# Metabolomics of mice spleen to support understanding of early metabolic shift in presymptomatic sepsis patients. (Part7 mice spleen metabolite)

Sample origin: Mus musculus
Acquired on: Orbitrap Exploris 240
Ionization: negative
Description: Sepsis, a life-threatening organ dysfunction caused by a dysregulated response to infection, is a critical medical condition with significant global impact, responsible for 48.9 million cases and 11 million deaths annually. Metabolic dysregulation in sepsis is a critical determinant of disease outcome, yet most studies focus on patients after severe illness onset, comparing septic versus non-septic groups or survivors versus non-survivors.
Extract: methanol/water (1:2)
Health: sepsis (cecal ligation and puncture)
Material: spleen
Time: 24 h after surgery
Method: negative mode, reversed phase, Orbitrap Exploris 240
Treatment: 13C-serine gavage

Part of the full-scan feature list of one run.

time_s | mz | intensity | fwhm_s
538 | 311.169 | 4.1e6 | 7
544 | 353.200 | 2.1e6 | 3
545 | 436.132 | 8.0e5 | 4
546 | 446.161 | 7.3e5 | 4
551 | 135.902 | 2.2e6 | 46
552 | 421.227 | 4.2e6 | 4
552 | 397.227 | 1.2e6 | 3
556 | 68.996 | 1.5e6 | 26
556 | 398.072 | 6.3e5 | 4
557 | 441.253 | 7.0e5 | 4
566 | 293.179 | 2.0e6 | 4
567 | 325.184 | 4.7e6 | 7
567 | 68.996 | 1.5e6 | 28
571 | 125.873 | 1.4e6 | 45
577 | 145.931 | 2.6e6 | 47
598 | 337.206 | 7.3e5 | 4
598 | 68.996 | 1.2e6 | 10
602 | 588.331 | 5.7e5 | 4
602 | 339.200 | 2.0e6 | 6
603 | 68.996 | 1.4e6 | 14
610 | 145.931 | 2.9e6 | 34
627 | 100.934 | 2.1e6 | 143
634 | 68.996 | 1.2e6 | 11
646 | 125.873 | 1.4e6 | 78
650 | 68.996 | 1.1e6 | 3
654 | 68.996 | 1.3e6 | 7
660 | 68.996 | 1.2e6 | 8
661 | 125.873 | 1.5e6 | 186
665 | 68.996 | 1.2e6 | 3
668 | 68.996 | 1.2e6 | 7
677 | 100.934 | 2.1e6 | 90
687 | 127.870 | 9.3e5 | 195
733 | 68.996 | 1.1e6 | 19
749 | 145.931 | 3.4e6 | 157
755 | 68.996 | 1.1e6 | 12
762 | 68.996 | 1.1e6 | 5
769 | 68.996 | 1.2e6 | 14
777 | 100.934 | 2.1e6 | 15
782 | 68.996 | 1.2e6 | 7
791 | 68.996 | 1.1e6 | 3
